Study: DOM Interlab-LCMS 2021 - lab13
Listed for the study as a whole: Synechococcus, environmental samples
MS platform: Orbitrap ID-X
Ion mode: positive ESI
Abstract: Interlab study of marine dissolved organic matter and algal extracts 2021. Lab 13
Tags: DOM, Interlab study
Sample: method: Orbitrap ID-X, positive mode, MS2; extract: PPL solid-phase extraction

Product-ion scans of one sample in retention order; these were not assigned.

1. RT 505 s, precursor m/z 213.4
(123.2, 1000); (195.3, 754); (177.3, 539); (93.2, 382); (135.3, 369); (57.1, 348); (107.2, 291); (149.3, 284); (95.2, 247); (135.2, 237); (121.2, 235); (153.2, 202); (181.3, 201); (111.2, 182); (109.2, 181); (149.2, 177); (55.1, 64); (85.0, 63); (146.9, 40); (146.8, 34)

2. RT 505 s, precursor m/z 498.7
(463.7, 1000); (449.6, 653); (431.6, 577); (481.7, 538); (449.6, 414); (173.5, 395); (403.6, 389); (464.7, 381); (445.6, 370); (385.5, 360); (431.6, 334); (389.5, 334); (445.7, 313); (463.7, 312); (371.5, 311); (417.6, 308); (421.6, 303); (450.6, 299); (463.6, 299); (481.6, 279); (482.7, 270); (421.6, 266); (498.7, 243); (449.7, 227); (482.7, 189); (462.7, 176); (498.8, 161); (464.7, 157)

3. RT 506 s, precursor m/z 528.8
(127.2, 1000); (145.2, 345); (493.7, 312); (479.6, 210); (493.7, 197); (461.6, 190); (479.7, 186); (229.4, 175); (528.7, 163); (461.6, 154); (433.6, 154); (475.7, 149); (511.7, 148); (173.5, 144); (511.7, 139); (494.7, 136); (433.6, 131); (415.6, 125); (462.6, 119); (447.6, 117); (401.6, 115); (512.7, 111); (443.6, 111); (419.5, 106); (401.5, 104); (494.7, 103); (447.6, 103); (415.6, 101)

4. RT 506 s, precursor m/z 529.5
(127.2, 1000); (145.2, 333); (529.7, 270); (494.7, 211); (529.8, 198); (480.7, 166); (462.6, 146); (529.7, 125); (529.8, 110); (512.7, 108); (128.2, 99); (512.7, 87); (494.7, 78); (434.6, 77); (494.7, 76); (173.5, 74); (476.7, 74); (480.6, 74); (444.6, 70); (434.6, 69); (476.7, 65); (143.2, 63); (529.9, 62); (448.6, 60); (495.7, 59); (448.6, 58); (462.6, 58); (146.8, 56)

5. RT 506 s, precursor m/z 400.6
(365.5, 1000); (351.5, 838); (383.6, 643); (333.5, 633); (305.4, 625); (337.5, 442); (287.4, 421); (273.4, 395); (245.4, 389); (323.5, 384); (291.4, 349); (259.4, 334); (319.5, 326); (351.5, 307); (319.4, 292); (277.4, 280)

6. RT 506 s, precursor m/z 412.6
(377.5, 1000); (395.6, 981); (363.5, 885); (317.5, 712); (345.5, 600); (335.5, 504); (303.4, 484); (349.5, 482); (412.7, 394); (377.6, 375); (299.4, 339); (275.4, 331); (412.6, 330); (285.4, 330); (257.4, 301); (289.4, 292); (412.7, 288); (243.3, 287)

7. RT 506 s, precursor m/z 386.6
(339.5, 1000); (321.5, 926); (201.2, 903); (293.4, 863); (353.5, 858); (261.4, 689); (275.4, 524); (279.4, 474); (233.3, 466); (339.4, 448); (215.3, 434); (311.5, 428); (311.4, 397); (307.4, 394); (303.5, 392); (219.3, 384); (233.3, 363)

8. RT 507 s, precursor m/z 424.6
(407.6, 1000); (389.5, 702); (375.5, 672); (424.6, 480); (347.5, 457); (329.5, 432); (389.6, 393); (361.5, 386); (357.5, 341); (407.6, 335); (315.4, 331); (393.5, 289); (424.6, 279); (269.4, 269); (287.4, 255); (343.5, 242); (424.7, 174)

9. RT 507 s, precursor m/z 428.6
(379.5, 1000); (393.5, 956); (393.6, 792); (411.6, 758); (333.5, 687); (361.5, 590); (361.5, 536); (351.5, 510); (365.5, 492); (379.6, 420); (319.4, 394); (301.4, 367); (411.6, 351); (347.5, 324); (287.4, 319); (333.5, 312); (428.7, 308); (428.7, 217)

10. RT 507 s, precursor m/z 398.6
(381.5, 1000); (349.5, 978); (363.5, 787); (363.5, 786); (321.5, 739); (303.4, 714); (381.6, 684); (303.5, 477); (275.4, 473); (289.4, 470); (331.4, 449); (335.5, 443); (331.5, 435); (261.4, 428); (349.5, 413); (307.4, 401); (398.7, 231)

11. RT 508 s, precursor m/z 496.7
(461.6, 1000); (479.7, 971); (461.7, 965); (447.6, 900); (479.7, 731); (429.6, 548); (443.6, 538); (401.6, 537); (447.6, 435); (433.6, 421); (383.5, 409); (462.6, 396); (415.6, 393); (419.6, 393); (496.7, 385); (429.6, 384); (480.7, 381); (465.6, 373); (415.6, 360); (369.5, 355); (443.6, 327); (496.8, 326); (462.7, 293); (496.7, 233); (464.7, 220); (433.7, 215); (461.7, 174); (444.7, 172)

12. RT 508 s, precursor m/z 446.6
(397.5, 1000); (411.6, 782); (379.5, 668); (446.7, 601); (319.4, 583); (351.5, 543); (429.7, 533); (446.7, 486); (446.6, 431); (337.5, 404); (379.6, 375); (184.3, 360); (291.4, 357); (305.4, 347); (231.3, 344); (333.5, 343); (273.4, 312); (347.5, 310); (365.5, 302); (446.8, 197); (446.7, 195)

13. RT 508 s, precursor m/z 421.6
(407.6, 1000); (389.5, 777); (329.5, 478); (361.5, 418); (375.5, 401); (391.5, 328); (357.5, 310); (389.6, 310); (407.6, 306); (347.5, 303); (301.4, 266); (331.5, 260); (311.4, 257); (331.4, 255); (283.4, 253); (343.5, 253)

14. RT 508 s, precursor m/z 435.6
(435.6, 1000); (435.6, 542); (419.6, 418); (401.6, 378); (308.6, 283); (417.6, 279); (401.6, 271); (419.6, 216); (357.5, 205); (373.5, 194); (403.6, 184); (341.5, 159); (297.4, 153); (403.5, 151); (418.6, 141); (339.5, 140); (435.7, 120)

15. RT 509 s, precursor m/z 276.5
(227.4, 1000); (209.3, 789); (191.3, 788); (181.3, 654); (111.2, 474); (163.3, 469); (241.4, 372); (153.3, 188); (235.4, 170); (135.3, 129); (121.2, 125); (145.2, 123); (217.3, 120); (173.3, 119); (111.2, 114); (115.2, 112); (109.2, 109); (69.1, 33)

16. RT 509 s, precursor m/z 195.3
(119.2, 1000); (195.3, 497); (135.3, 470); (177.3, 468); (91.1, 451); (97.2, 350); (93.2, 331); (109.2, 299); (79.1, 293); (111.2, 291); (159.3, 288); (123.2, 250); (137.2, 238); (81.2, 212); (133.2, 198); (67.1, 187); (114.1, 56); (155.1, 31); (55.1, 30); (132.1, 30); (110.1, 23); (81.1, 22); (73.0, 21); (61.1, 21)

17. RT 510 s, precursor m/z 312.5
(263.4, 1000); (281.4, 827); (217.3, 629); (277.4, 435); (295.4, 335); (235.4, 263); (151.2, 245); (189.3, 140); (135.2, 115); (312.5, 105); (175.3, 97); (249.4, 96); (193.3, 94); (264.4, 93); (83.1, 92); (221.3, 90)

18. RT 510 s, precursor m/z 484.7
(449.6, 1000); (435.6, 809); (467.7, 753); (389.5, 691); (449.7, 648); (417.6, 623); (467.7, 429); (375.5, 427); (417.6, 423); (407.6, 394); (421.6, 378); (431.6, 373); (357.5, 371); (371.5, 371); (484.7, 363); (329.5, 342); (435.6, 340); (403.6, 335); (431.6, 312); (343.5, 298); (468.7, 287); (484.7, 248)

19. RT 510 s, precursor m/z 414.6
(367.5, 1000); (381.5, 791); (339.5, 717); (349.5, 711); (321.5, 678); (289.4, 602); (353.5, 532); (307.4, 527); (381.6, 513); (399.6, 501); (261.4, 445); (349.5, 419); (247.3, 370); (335.4, 356); (293.4, 320); (303.4, 306)

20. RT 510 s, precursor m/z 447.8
(447.8, 1000); (216.4, 215); (429.7, 201); (447.6, 198); (184.3, 114); (447.6, 73); (431.6, 66); (447.7, 59); (170.3, 56); (210.4, 54); (381.5, 51); (413.6, 49); (161.3, 39); (407.6, 39); (430.7, 38); (353.5, 35); (119.2, 35); (431.6, 35); (416.6, 34); (429.6, 34); (447.7, 26); (430.7, 22)

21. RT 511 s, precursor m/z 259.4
(245.4, 1000); (163.3, 967); (227.4, 879); (191.3, 859); (121.2, 842); (181.3, 828); (111.2, 689); (209.3, 497); (145.2, 382); (135.3, 340); (259.4, 340); (107.2, 319); (93.2, 279); (153.3, 257); (67.1, 236); (139.2, 230); (115.2, 145)

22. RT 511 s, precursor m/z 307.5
(307.5, 1000); (307.5, 918); (231.4, 609); (247.4, 586); (187.3, 563); (229.3, 563); (289.4, 512); (275.4, 451); (201.3, 406); (276.4, 373); (249.4, 357); (215.3, 343); (233.3, 341); (173.3, 338); (201.3, 333); (289.5, 329)

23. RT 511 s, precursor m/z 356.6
(356.6, 1000); (264.4, 505); (339.5, 282); (307.4, 267); (279.4, 248); (321.5, 247); (123.2, 228); (261.4, 204); (339.5, 198); (247.3, 197); (219.3, 192); (293.4, 175); (321.5, 160); (265.4, 157); (191.3, 155); (261.4, 138)

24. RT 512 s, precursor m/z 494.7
(477.7, 1000); (459.7, 853); (445.6, 555); (494.7, 459); (399.5, 375); (463.6, 364); (441.6, 349); (417.6, 342); (427.6, 319); (431.6, 303); (460.7, 287); (413.6, 260); (385.5, 243); (478.7, 238)

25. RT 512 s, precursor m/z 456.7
(131.2, 1000); (421.6, 811); (407.6, 603); (389.5, 587); (439.6, 495); (407.5, 420); (361.5, 384); (439.6, 352); (403.6, 331); (347.5, 328); (421.6, 308); (379.6, 294); (361.5, 283); (329.5, 264); (343.5, 260); (379.5, 248); (456.7, 187); (439.7, 124)

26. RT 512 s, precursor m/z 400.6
(351.5, 1000); (365.5, 867); (333.5, 778); (383.5, 750); (305.4, 688); (273.4, 477); (323.5, 465); (337.5, 449); (245.4, 420); (287.4, 416); (291.4, 375); (365.6, 366); (259.4, 330); (263.4, 325); (319.5, 324); (400.7, 309); (231.3, 301)

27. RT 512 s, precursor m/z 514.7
(215.3, 1000); (479.7, 505); (447.6, 348); (465.6, 337); (479.7, 253); (419.6, 231); (497.7, 228); (405.6, 187); (401.6, 184); (480.7, 184); (461.6, 174); (461.7, 164); (466.6, 161); (437.6, 160); (369.5, 158); (447.6, 148); (433.6, 145); (387.5, 144); (429.6, 140); (415.6, 139); (359.5, 139); (498.7, 116); (465.7, 108); (514.8, 89); (497.7, 81); (497.8, 80)

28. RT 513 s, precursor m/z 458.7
(409.6, 1000); (423.6, 990); (391.5, 747); (441.6, 647); (363.5, 602); (391.6, 591); (423.6, 589); (331.4, 501); (409.6, 466); (349.5, 389); (303.4, 382); (395.6, 379); (381.5, 374); (377.5, 333); (345.5, 321); (363.5, 312); (458.7, 205)

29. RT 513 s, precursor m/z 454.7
(437.6, 1000); (419.6, 939); (405.6, 878); (419.6, 668); (387.5, 642); (359.5, 640); (377.5, 560); (391.6, 444); (437.7, 423); (401.6, 406); (345.5, 390); (341.5, 382); (327.4, 354); (387.6, 340); (454.7, 339); (299.4, 339); (363.5, 303); (401.6, 301)

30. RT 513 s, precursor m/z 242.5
(242.5, 1000); (142.3, 225); (186.4, 116); (184.4, 45); (100.2, 28); (130.3, 19)

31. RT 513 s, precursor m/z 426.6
(391.6, 1000); (409.6, 823); (377.5, 820); (359.5, 703); (409.6, 524); (331.5, 524); (349.5, 405); (377.5, 405); (363.5, 386); (313.5, 346); (317.5, 344); (373.5, 332); (391.5, 288); (426.6, 287); (299.4, 268); (271.4, 262)

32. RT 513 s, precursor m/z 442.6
(409.6, 1000); (377.5, 889); (395.6, 735); (395.5, 690); (409.6, 581); (349.5, 524); (427.6, 514); (349.5, 501); (331.5, 493); (377.5, 477); (335.4, 412); (317.5, 402); (367.5, 392); (359.5, 381); (303.4, 357); (391.6, 343)

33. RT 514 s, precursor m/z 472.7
(437.6, 1000); (423.6, 813); (405.6, 725); (377.5, 530); (455.6, 474); (345.5, 444); (437.7, 422); (359.5, 412); (391.5, 375); (363.5, 359); (409.6, 357); (317.5, 354); (395.6, 353); (387.5, 334); (419.6, 323); (391.6, 302); (373.5, 301)

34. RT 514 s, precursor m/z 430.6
(381.5, 1000); (395.6, 956); (363.5, 885); (335.5, 628); (303.4, 583); (413.6, 563); (321.5, 497); (353.5, 489); (367.5, 421); (317.5, 402); (381.5, 366); (349.5, 339); (289.4, 326); (331.4, 320); (261.4, 305); (377.5, 304); (430.7, 267)

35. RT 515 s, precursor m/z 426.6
(391.6, 1000); (409.6, 847); (377.5, 818); (359.5, 704); (331.5, 528); (409.6, 501); (377.5, 465); (317.5, 382); (349.5, 381); (363.5, 356); (349.5, 352); (391.5, 347); (345.5, 332); (373.5, 309); (313.5, 277); (341.5, 257)

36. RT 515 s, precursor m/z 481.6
(481.6, 1000); (481.6, 652); (447.6, 507); (465.6, 490); (481.7, 399); (433.6, 393); (447.6, 385); (465.7, 366); (387.5, 311); (433.6, 267); (405.6, 254); (415.6, 251); (419.6, 234); (415.6, 218); (464.7, 194); (429.6, 192); (463.7, 190); (145.2, 179); (93.2, 176); (369.5, 165); (446.7, 126)

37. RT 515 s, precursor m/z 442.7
(407.6, 1000); (393.5, 981); (425.6, 865); (375.5, 728); (347.5, 671); (407.6, 624); (365.5, 510); (333.5, 490); (379.6, 448); (287.4, 419); (351.5, 419); (329.5, 406); (361.5, 400); (315.4, 384); (389.6, 346); (273.4, 341); (442.7, 326)

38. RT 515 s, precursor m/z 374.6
(374.7, 1000); (325.5, 417); (213.3, 415); (357.5, 298); (265.4, 290); (279.4, 265); (297.4, 263); (219.3, 234); (247.3, 211); (339.5, 204); (307.4, 199); (339.5, 198); (311.5, 185); (169.3, 180); (139.2, 178); (237.3, 155); (177.3, 151); (103.1, 99)

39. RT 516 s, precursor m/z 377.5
(359.5, 1000); (137.2, 664); (81.2, 507); (377.5, 485); (331.5, 384); (203.3, 381); (347.5, 288); (205.3, 286); (155.2, 284); (329.5, 255); (267.4, 254); (341.5, 231); (107.2, 221); (360.5, 214); (109.2, 214); (119.2, 203); (135.2, 67); (147.2, 53)

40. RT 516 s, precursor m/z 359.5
(359.5, 1000); (137.2, 992); (81.2, 650); (203.3, 474); (205.3, 318); (109.2, 303); (359.5, 302); (267.4, 283); (155.2, 262); (341.5, 260); (107.2, 255); (311.4, 210); (175.2, 207); (249.4, 167); (311.5, 164); (265.4, 157); (135.2, 121); (231.3, 110)

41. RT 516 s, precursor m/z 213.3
(153.2, 1000); (125.2, 645); (107.2, 350); (181.3, 283); (55.1, 250); (135.2, 163); (93.2, 128); (199.3, 123); (79.1, 97); (163.2, 80); (117.2, 77); (111.2, 73); (81.2, 61); (91.1, 55); (55.1, 44); (95.1, 43); (67.1, 39); (85.1, 31); (115.2, 26)

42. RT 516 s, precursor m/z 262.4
(153.2, 1000); (181.3, 555); (213.3, 462); (125.2, 265); (199.3, 251); (107.2, 178); (135.2, 158); (167.3, 99); (93.2, 68); (185.3, 53); (117.2, 34); (55.1, 32); (163.2, 28); (91.1, 25); (115.2, 24); (171.3, 23)

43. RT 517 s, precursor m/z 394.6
(359.5, 1000); (377.5, 635); (137.2, 314); (347.5, 289); (333.5, 248); (329.5, 211); (331.5, 205); (360.5, 194); (155.2, 153); (205.3, 148); (203.3, 141); (81.2, 129); (341.5, 124); (345.5, 115); (378.5, 114); (107.2, 114)

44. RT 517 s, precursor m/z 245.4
(153.2, 1000); (125.2, 444); (181.3, 346); (107.2, 285); (135.2, 199); (199.3, 183); (227.4, 160); (93.2, 159); (55.1, 97); (167.3, 89); (91.1, 68); (213.3, 68); (79.1, 52); (117.2, 48); (81.2, 46); (171.3, 40); (163.2, 33); (115.2, 27)

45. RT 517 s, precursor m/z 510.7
(475.7, 1000); (493.7, 970); (461.6, 626); (415.6, 574); (443.6, 560); (475.7, 559); (173.5, 419); (457.7, 405); (383.5, 393); (461.6, 357); (476.7, 352); (397.6, 344); (457.6, 331); (447.6, 321); (494.7, 311); (341.5, 309); (433.6, 304); (493.7, 302); (493.7, 298); (401.6, 298); (443.6, 297); (429.6, 295); (475.6, 264); (373.5, 262); (461.7, 254); (510.7, 250); (510.7, 220); (476.7, 170)

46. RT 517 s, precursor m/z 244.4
(226.4, 1000); (180.4, 300); (153.2, 204); (208.4, 198); (163.3, 181); (107.2, 165); (81.2, 143); (83.2, 139); (95.2, 129); (125.2, 107); (97.2, 102); (121.2, 94); (55.1, 88); (93.2, 87); (69.1, 82); (198.4, 80); (55.1, 27)

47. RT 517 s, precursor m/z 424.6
(407.6, 1000); (389.5, 777); (375.5, 729); (329.5, 583); (357.5, 453); (347.5, 433); (389.6, 405); (407.6, 400); (315.4, 398); (361.5, 393); (424.7, 376); (424.6, 375); (301.4, 344); (287.4, 339); (269.4, 305); (393.5, 292); (333.5, 271)

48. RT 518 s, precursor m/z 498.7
(463.7, 1000); (449.6, 944); (431.6, 835); (403.6, 616); (463.7, 598); (481.7, 591); (449.6, 536); (464.7, 493); (173.5, 466); (482.7, 452); (371.5, 449); (445.6, 441); (463.6, 396); (403.5, 383); (385.5, 380); (389.5, 368); (421.6, 357); (481.6, 344); (435.6, 340); (450.6, 324); (413.6, 322); (445.7, 312); (449.7, 211); (498.7, 180); (482.7, 176)

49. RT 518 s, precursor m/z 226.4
(226.4, 1000); (180.4, 707); (83.2, 393); (163.3, 364); (81.2, 355); (55.1, 339); (95.2, 312); (69.1, 238); (97.2, 226); (107.2, 225); (121.2, 187); (93.2, 169); (57.1, 159); (67.1, 151); (198.4, 130); (181.3, 117); (85.0, 51); (55.1, 46); (118.1, 23); (144.1, 22); (162.2, 22)

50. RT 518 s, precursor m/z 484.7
(451.6, 1000); (419.6, 938); (437.6, 754); (391.6, 659); (437.6, 558); (359.5, 481); (373.5, 472); (469.7, 439); (451.7, 431); (405.6, 425); (401.6, 423); (451.6, 419); (391.5, 406); (419.5, 399); (452.6, 381); (433.6, 377); (377.5, 355); (409.6, 318); (433.7, 279); (470.7, 250)

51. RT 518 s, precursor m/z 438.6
(421.6, 1000); (403.6, 939); (389.5, 703); (438.6, 516); (343.5, 496); (371.5, 490); (361.5, 468); (375.6, 408); (438.6, 343); (357.5, 333); (329.5, 331); (325.5, 330); (385.5, 310); (421.6, 307); (315.5, 290); (421.6, 285)
